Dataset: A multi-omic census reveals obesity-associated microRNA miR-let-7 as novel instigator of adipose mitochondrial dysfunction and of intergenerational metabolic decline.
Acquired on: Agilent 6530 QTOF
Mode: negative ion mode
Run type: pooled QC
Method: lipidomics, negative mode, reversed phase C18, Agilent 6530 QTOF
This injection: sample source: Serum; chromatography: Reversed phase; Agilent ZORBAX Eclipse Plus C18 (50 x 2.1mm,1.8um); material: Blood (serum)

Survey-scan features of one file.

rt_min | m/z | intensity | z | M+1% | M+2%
4.46 | 770.538 | 1.9e3 | - | - | -
4.46 | 790.539 | 1.1e3 | 1 | 68 | -
4.46 | 441.252 | 9.1e2 | - | - | -
4.46 | 795.556 | 2.0e3 | - | - | -
4.46 | 239.093 | 2.0e3 | - | - | -
4.46 | 627.017 | 1.4e3 | - | - | -
4.46 | 822.592 | 2.0e3 | 1 | 44 | -
4.46 | 422.141 | 9.6e2 | - | - | -
4.47 | 276.991 | 1.2e3 | - | - | -
4.47 | 874.580 | 1.2e3 | 1 | 50 | -
4.47 | 203.029 | 9.3e2 | - | - | -
4.48 | 796.556 | 9.1e2 | - | - | -
4.48 | 847.559 | 1.7e3 | - | - | -
4.48 | 113.071 | 1.5e3 | - | - | -
4.49 | 306.028 | 1.1e3 | - | - | -
4.49 | 138.020 | 9.1e2 | - | - | -
4.50 | 538.999 | 9.1e2 | - | - | -
4.50 | 276.994 | 1.2e3 | - | - | -
4.50 | 456.993 | 9.6e2 | - | - | -
4.51 | 101.001 | 1.0e3 | - | - | -
4.51 | 113.100 | 9.1e2 | - | - | -
4.51 | 143.023 | 1.8e3 | - | - | -
4.51 | 913.581 | 1.2e3 | - | - | -
4.51 | 870.550 | 1.2e3 | - | - | -
4.51 | 421.161 | 1.1e3 | - | - | -
4.51 | 1428.849 | 9.5e2 | - | - | -
4.52 | 712.920 | 1.0e3 | - | - | -
4.52 | 489.278 | 1.3e3 | 1 | 45 | -
4.52 | 121.032 | 9.0e2 | - | - | -
4.53 | 113.071 | 1.5e3 | - | - | -
4.53 | 421.154 | 1.2e3 | - | - | -
4.53 | 914.587 | 9.9e2 | 1 | 44 | -
4.55 | 197.050 | 9.6e2 | - | - | -
4.56 | 520.374 | 1.4e3 | - | - | -
4.56 | 353.204 | 1.0e3 | - | - | -
4.56 | 1034.342 | 9.7e2 | - | - | -
4.56 | 837.552 | 9.3e2 | - | - | -
4.56 | 812.544 | 2.2e3 | - | - | -
4.56 | 419.314 | 1.2e3 | - | - | -
4.56 | 150.999 | 1.1e3 | - | - | -
4.56 | 341.109 | 1.7e3 | - | - | -
4.57 | 373.013 | 1.2e3 | - | - | -
4.57 | 1007.589 | 1.8e3 | 1 | 55 | 23
4.57 | 400.147 | 1.6e3 | - | - | -
4.57 | 291.008 | 1.2e3 | - | - | -
4.58 | 919.568 | 1.6e3 | 1 | 66 | -
4.58 | 337.232 | 1.2e3 | - | - | -
4.58 | 1083.575 | 9.9e2 | 1 | 75 | -
4.58 | 739.536 | 9.1e2 | - | - | -
4.58 | 89.025 | 1.5e3 | - | - | -
4.58 | 224.026 | 1.4e3 | - | - | -
4.58 | 179.057 | 1.2e3 | - | - | -
4.58 | 375.178 | 1.0e3 | - | - | -
4.59 | 422.132 | 1.4e3 | - | - | -
4.59 | 1001.571 | 1.2e3 | 1 | 53 | 37
4.59 | 749.530 | 9.1e2 | - | - | -
4.59 | 737.534 | 1.7e3 | 1 | 60 | -
4.59 | 181.073 | 1.2e3 | - | - | -
4.59 | 813.546 | 1.1e3 | - | - | -
4.60 | 944.554 | 1.8e3 | 1 | 40 | -
4.60 | 225.003 | 1.4e3 | - | - | -
4.60 | 197.048 | 1.2e3 | - | - | -
4.60 | 839.560 | 1.2e3 | - | - | -
4.60 | 860.596 | 1.2e3 | - | - | -
4.61 | 791.512 | 2.0e3 | - | - | -
4.61 | 1330.064 | 1.1e3 | 1 | 85 | -
4.61 | 155.004 | 9.7e2 | - | - | -
4.61 | 521.382 | 9.3e2 | - | - | -
4.61 | 684.539 | 1.5e3 | 1 | 40 | -
4.61 | 744.561 | 1.2e3 | 1 | 73 | -
4.61 | 174.003 | 9.1e2 | - | - | -
4.62 | 873.539 | 1.1e3 | - | - | -
4.64 | 1066.525 | 1.2e3 | - | - | -
4.64 | 376.104 | 1.1e3 | - | - | -
4.64 | 776.584 | 1.1e3 | - | - | -
4.64 | 217.123 | 1.0e3 | - | - | -
4.64 | 798.538 | 1.0e3 | 1 | 73 | -
4.64 | 1021.525 | 9.2e2 | - | - | -
4.65 | 557.456 | 1.3e3 | - | - | -
4.65 | 1132.561 | 1.4e3 | - | - | -
4.66 | 1044.543 | 1.1e3 | - | - | -
4.66 | 970.556 | 1.3e3 | - | - | -
4.66 | 779.562 | 1.1e3 | - | - | -
4.66 | 374.992 | 1.0e3 | - | - | -
4.66 | 983.520 | 9.5e2 | - | - | -
4.67 | 1043.539 | 1.9e3 | - | - | -
4.67 | 1147.526 | 1.3e3 | - | - | -
4.67 | 753.543 | 9.3e2 | - | - | -
4.68 | 1065.522 | 1.9e3 | - | - | -
4.69 | 454.117 | 1.4e3 | - | - | -
4.70 | 751.530 | 1.5e3 | - | - | -
4.70 | 806.597 | 1.2e3 | - | - | -
4.70 | 1131.557 | 1.7e3 | - | - | -
4.71 | 1213.559 | 9.2e2 | 1 | 51 | -
4.71 | 653.514 | 2.3e3 | 1 | 56 | -
4.71 | 752.537 | 1.9e3 | 1 | 56 | -
4.71 | 711.516 | 1.8e3 | 1 | 51 | -
4.71 | 764.549 | 1.4e3 | 1 | 59 | 26
4.71 | 269.247 | 1.2e3 | - | - | -
4.72 | 239.094 | 1.6e3 | - | - | -
